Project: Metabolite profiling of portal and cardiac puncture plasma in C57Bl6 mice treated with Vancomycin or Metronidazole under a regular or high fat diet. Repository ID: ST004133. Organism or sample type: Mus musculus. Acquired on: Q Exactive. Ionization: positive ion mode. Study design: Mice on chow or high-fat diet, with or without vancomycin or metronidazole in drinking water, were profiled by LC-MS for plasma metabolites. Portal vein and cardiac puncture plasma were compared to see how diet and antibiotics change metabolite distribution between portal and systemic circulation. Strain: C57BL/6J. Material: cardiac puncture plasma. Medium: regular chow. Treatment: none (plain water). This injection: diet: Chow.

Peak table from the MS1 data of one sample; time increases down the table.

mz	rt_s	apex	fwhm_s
130.060	65	4.5e5	2
122.059	65	2.0e5	7
250.986	65	1.3e6	16
168.122	66	4.6e5	46
202.052	66	2.9e5	7
135.101	66	2.7e5	19
202.016	66	2.3e5	7
282.008	66	9.0e5	7
369.349	66	8.3e5	5
299.034	66	2.6e5	6
162.054	67	6.4e5	7
151.096	68	2.0e6	47
130.060	68	5.2e5	4
111.020	69	3.3e5	37
131.533	70	2.7e5	30
296.043	71	3.5e5	11
473.955	71	2.8e5	3
241.002	72	6.0e5	7
201.975	72	2.0e5	7
519.013	72	2.7e5	4
189.061	72	2.3e5	3
130.060	72	5.7e5	10
85.039	73	2.7e5	26
195.122	75	2.7e6	71
144.981	76	2.2e5	8
256.174	77	4.0e5	72
212.148	77	2.0e5	71
173.078	78	2.2e5	9
114.986	79	3.0e5	1
130.060	80	5.5e5	4
217.103	81	2.7e5	7
116.984	81	5.9e5	3
140.106	81	2.3e5	63
114.986	83	6.9e5	6
111.020	83	2.7e5	1
312.885	84	7.5e5	5
310.888	84	7.3e5	6
116.984	84	7.0e5	2
508.789	84	3.5e5	5
308.890	84	2.6e5	5
131.533	84	2.1e5	2
314.883	84	2.1e5	6
409.838	84	2.1e5	5
506.791	84	3.7e5	5
504.793	84	1.9e5	6
130.060	84	4.3e5	2
131.533	85	3.8e5	2
283.173	86	1.8e5	75
239.147	86	9.0e5	73
300.199	86	4.1e5	75
697.590	90	3.0e5	6
319.224	91	2.7e5	5
295.225	91	1.9e6	6
293.209	91	5.7e5	6
367.333	91	1.3e6	7
688.597	91	1.2e6	6
666.614	91	9.6e5	7
383.364	91	6.3e5	6
532.437	91	6.0e5	4
383.328	91	5.7e5	13
277.214	91	5.6e5	6
663.566	91	5.5e5	5
696.587	91	4.9e5	6
311.219	91	4.5e5	6
684.548	91	3.7e5	5
161.132	91	3.3e5	6
175.147	91	2.7e5	6
397.380	91	2.4e5	7
515.410	91	2.4e5	5
243.209	91	2.1e5	7
147.116	91	2.0e5	8
776.223	92	5.0e5	3
610.179	92	3.4e5	3
702.206	92	8.8e5	3
698.604	92	7.9e5	5
682.534	92	7.3e5	5
665.455	92	5.0e5	5
536.163	93	5.4e5	3
700.227	93	2.5e5	4
635.539	93	2.0e5	5
384.368	93	1.9e5	7
626.211	93	2.9e5	4
219.173	93	2.5e5	6
708.505	93	2.0e5	5
680.474	93	1.9e6	5
667.617	93	4.7e5	7
636.551	93	4.1e5	5
704.206	93	3.9e5	3
683.538	93	3.2e5	5
656.521	93	3.2e5	5
658.537	93	3.1e5	5
552.194	93	2.8e5	3
627.211	93	2.0e5	4
610.536	93	2.0e5	4
628.189	93	1.0e6	3
634.536	93	4.9e5	5
638.332	93	3.6e5	5
86.096	93	3.3e5	2
621.305	93	3.2e5	4
384.332	93	1.9e5	8
516.424	94	2.9e5	5
447.344	94	4.7e5	5
372.098	94	3.7e5	5
373.095	94	2.4e5	4
576.462	94	2.2e5	3
683.360	94	1.9e5	5
392.285	94	2.7e5	5
554.172	95	9.0e5	3
433.330	95	6.3e5	7
637.300	95	2.9e6	6
419.313	95	1.7e6	4
371.099	95	1.3e6	4
223.062	95	6.4e5	5
682.357	95	4.5e5	5
371.313	95	3.5e5	5
72.701	95	2.9e5	5
409.181	95	2.8e5	4
488.392	95	2.2e5	7
363.250	95	1.9e6	4
531.271	95	3.8e5	4
393.203	95	3.6e5	5
548.298	95	3.0e5	4
463.128	96	3.8e5	3
297.080	96	3.4e5	4
445.117	96	2.7e5	5
448.398	96	1.9e5	4
480.154	96	1.8e5	4
377.226	96	5.3e5	4
420.329	97	8.2e5	4
460.360	97	4.0e5	4
403.230	97	3.5e5	4
544.382	97	3.3e5	4
367.282	97	2.7e5	4
173.118	97	2.5e5	5
474.376	97	2.2e5	5
746.498	97	2.2e5	4
632.432	97	2.0e5	4
788.280	97	2.0e5	4
353.118	97	4.6e5	4
530.366	97	2.2e6	4
558.396	97	4.0e5	4
397.292	97	3.8e5	4
144.981	97	3.5e5	1
130.060	97	2.1e5	5
146.980	97	2.1e5	2
732.483	97	2.0e5	4
172.115	97	2.3e6	5
432.329	97	2.1e6	4
415.303	97	1.9e6	4
718.467	97	1.7e6	3
149.023	97	7.4e5	6
279.230	97	5.7e5	8
446.345	97	3.2e5	4
532.381	97	3.0e5	4
437.285	97	2.6e5	3
705.455	97	2.3e5	4
349.271	97	2.2e5	4
251.045	98	3.1e5	3
489.208	98	2.8e5	3
182.080	98	1.0e6	3
430.313	98	6.9e5	3
337.141	98	6.7e5	3
204.086	98	6.6e5	7
518.366	98	4.5e5	5
150.054	98	4.1e5	3
413.287	98	4.0e5	4
418.314	98	3.9e5	3
512.283	98	3.8e5	2
668.250	98	3.5e5	3
220.135	98	3.5e5	3
345.254	98	2.7e5	3
222.096	98	2.4e5	7
171.137	98	2.0e5	5
186.075	98	1.8e5	7
506.236	98	1.6e6	3
556.271	98	7.2e5	3
279.157	98	6.1e5	4
299.256	98	5.3e5	5
227.199	98	5.3e5	5
704.452	98	4.8e5	3
387.271	98	3.9e5	3
313.141	98	2.2e5	3
205.085	98	2.2e5	3
353.136	98	2.2e5	3
618.416	98	2.1e5	5
163.074	99	2.0e6	3
690.436	99	1.4e6	3
343.151	99	9.2e5	3
404.298	99	9.2e5	3
321.164	99	8.6e5	2
504.350	99	4.8e5	5
790.524	99	4.8e5	3
281.246	99	3.7e5	5
604.402	99	3.4e5	4
401.287	99	2.7e5	4
402.281	99	2.4e5	3
716.452	99	2.1e5	3
490.371	99	2.1e5	3
776.508	99	2.0e6	3
341.350	99	8.4e5	4
116.052	99	7.8e5	4
390.282	99	4.7e5	3
360.178	99	3.7e5	3
590.386	99	3.5e5	5
269.098	99	3.3e5	3
576.371	99	3.0e5	4
297.056	99	2.8e5	3
445.365	99	2.7e5	7
504.278	99	2.2e5	3
414.225	99	2.1e5	3
416.297	99	1.9e5	3
531.405	99	2.0e6	3
676.421	99	8.7e5	3
164.033	99	5.2e5	2
442.168	99	4.7e5	2
199.168	99	4.5e5	4
373.256	99	3.5e5	3
443.309	99	3.1e5	3
330.261	99	2.5e5	8
269.246	99	2.5e5	3
662.406	99	9.9e5	3
748.477	99	5.7e5	3
264.052	99	4.7e5	3
762.493	99	4.6e5	3
376.267	99	3.4e5	3
297.240	99	2.5e5	5
476.355	99	2.4e5	4
149.059	99	2.0e5	5
429.282	99	2.0e5	9
446.307	100	9.8e5	5
184.096	100	4.4e5	3
359.240	100	3.4e5	3
734.271	100	2.2e5	4
452.334	100	2.1e5	3
419.240	100	1.9e5	3
648.390	100	5.3e5	4
221.152	100	5.1e5	5
223.168	100	5.0e5	6
578.256	100	4.0e5	4
487.324	100	2.1e5	3
473.308	100	9.0e5	4
303.229	100	5.1e5	4
559.380	100	3.6e5	4
590.422	100	3.0e5	4
265.178	100	3.0e5	9
689.600	100	2.1e5	3
604.437	100	2.0e5	5
666.613	100	1.0e6	3
634.375	100	4.5e5	4
692.620	100	2.6e5	4
455.297	100	2.3e5	3
385.344	100	2.0e5	4
581.362	100	1.9e5	3
490.335	101	1.5e6	4
577.410	101	6.8e5	4
545.366	101	3.8e5	4
285.092	101	3.0e5	4
606.472	101	2.9e5	3
614.239	101	2.6e5	4
459.292	101	1.1e6	4
147.116	101	2.2e5	4
502.241	101	1.1e6	4
397.380	101	6.2e5	2
135.116	101	3.4e5	4
516.350	101	2.3e5	7
381.349	101	2.3e5	2
219.210	101	1.8e5	2
576.407	102	2.1e6	4
476.319	102	1.6e6	5
562.391	102	1.4e6	4
383.364	102	1.3e6	3
223.987	102	6.9e5	6
161.132	102	3.7e5	3
441.282	102	2.7e5	4
175.147	102	2.5e5	4
243.209	102	2.2e5	3
569.305	102	2.1e5	2
121.100	102	1.9e5	8
513.339	102	2.8e6	4
391.282	102	2.2e6	3
467.259	102	1.8e6	3
355.261	102	3.9e5	2
418.276	102	3.1e5	8
432.292	102	2.0e5	6
149.132	102	2.0e5	3
373.271	102	1.3e6	3
539.316	102	6.3e5	3
620.359	102	5.6e5	3
634.447	102	4.6e5	4
453.243	102	3.3e5	4
503.244	102	3.2e5	4
606.345	102	2.9e5	3
527.354	102	2.0e5	4
499.324	102	9.5e5	3
313.319	102	6.5e5	5
345.225	102	3.8e5	6
502.334	102	3.6e5	8
546.361	102	3.1e5	4
362.251	102	3.1e5	6
320.204	102	2.7e5	6
325.250	102	2.0e5	2
353.245	103	1.8e6	3
517.335	103	1.4e6	3
334.220	103	7.9e5	4
317.194	103	7.2e5	5
294.153	103	2.8e5	5
488.319	103	1.6e6	5
399.235	103	1.5e6	3
474.303	103	1.4e6	5
413.251	103	1.0e6	3
458.271	103	9.2e5	3
439.228	103	8.5e5	4
418.251	103	7.9e5	2
646.536	103	4.7e5	2
86.096	103	3.3e5	3
478.203	103	2.9e5	3
672.551	103	2.8e5	3
303.178	103	2.0e5	5
522.236	103	5.7e5	3
502.262	103	2.2e5	7
449.146	103	6.4e5	4
277.126	104	1.3e6	5
465.243	104	1.0e6	4
671.266	104	9.1e5	4
431.297	104	8.8e5	5
606.417	104	6.5e5	4
448.324	104	6.5e5	4
331.245	104	4.3e5	4
203.090	104	3.9e5	5
630.613	104	3.3e5	4
459.276	104	3.1e5	3
541.275	104	2.7e5	3
478.231	104	2.6e5	3
632.629	104	2.2e5	3
476.215	104	2.1e5	3
471.292	104	2.7e6	4
511.285	104	1.5e6	3
385.219	104	1.1e6	3
313.235	104	5.3e5	4
306.189	104	5.2e5	4
518.332	104	4.4e5	5
400.239	104	3.1e5	3
180.101	104	1.8e5	5
648.624	104	1.3e6	4
285.288	104	1.2e6	5
650.640	104	6.9e5	4
430.240	104	4.7e5	3
451.228	104	4.6e5	4
636.624	104	3.0e5	4
317.230	104	1.4e6	4
385.256	104	6.9e5	3
425.212	104	6.5e5	3
388.157	104	5.0e5	5
411.196	104	4.7e5	3
399.271	104	4.0e5	4
413.214	104	3.6e5	9
302.230	104	3.5e5	6
404.260	104	3.1e5	7
348.235	104	2.9e5	7
390.246	104	2.4e5	5
604.599	104	2.4e5	3
113.059	104	2.2e5	6
374.251	104	2.0e5	6
437.212	105	8.2e5	5
403.266	105	6.4e5	5
273.215	105	2.3e5	3
138.054	105	2.2e5	2
267.170	105	2.0e6	3
497.269	105	1.9e6	3
420.293	105	1.0e6	3
375.199	105	9.9e5	3
299.220	105	8.3e5	4
622.608	105	8.3e5	4
371.204	105	5.1e5	3
597.267	105	5.0e5	3
657.251	105	4.5e5	3
388.266	105	2.9e5	2
385.292	105	2.2e5	7
217.142	105	2.2e5	4
357.188	105	2.1e5	3
124.111	105	2.1e5	3
441.245	105	2.1e5	6
243.194	105	1.9e5	4
360.235	105	1.9e6	5
392.225	105	1.7e6	3
256.189	105	1.5e6	4
174.148	105	3.9e5	3
211.108	105	3.6e5	3
425.250	105	3.2e5	5
238.179	105	3.0e5	3
242.174	105	2.9e5	3
578.386	105	2.8e5	3
267.194	105	2.8e5	4
157.049	105	2.5e5	5
620.593	105	2.4e5	3
397.181	105	2.3e5	2
287.220	105	2.1e5	3
292.152	105	2.0e5	2
98.984	105	1.9e5	2
371.240	106	1.1e6	3
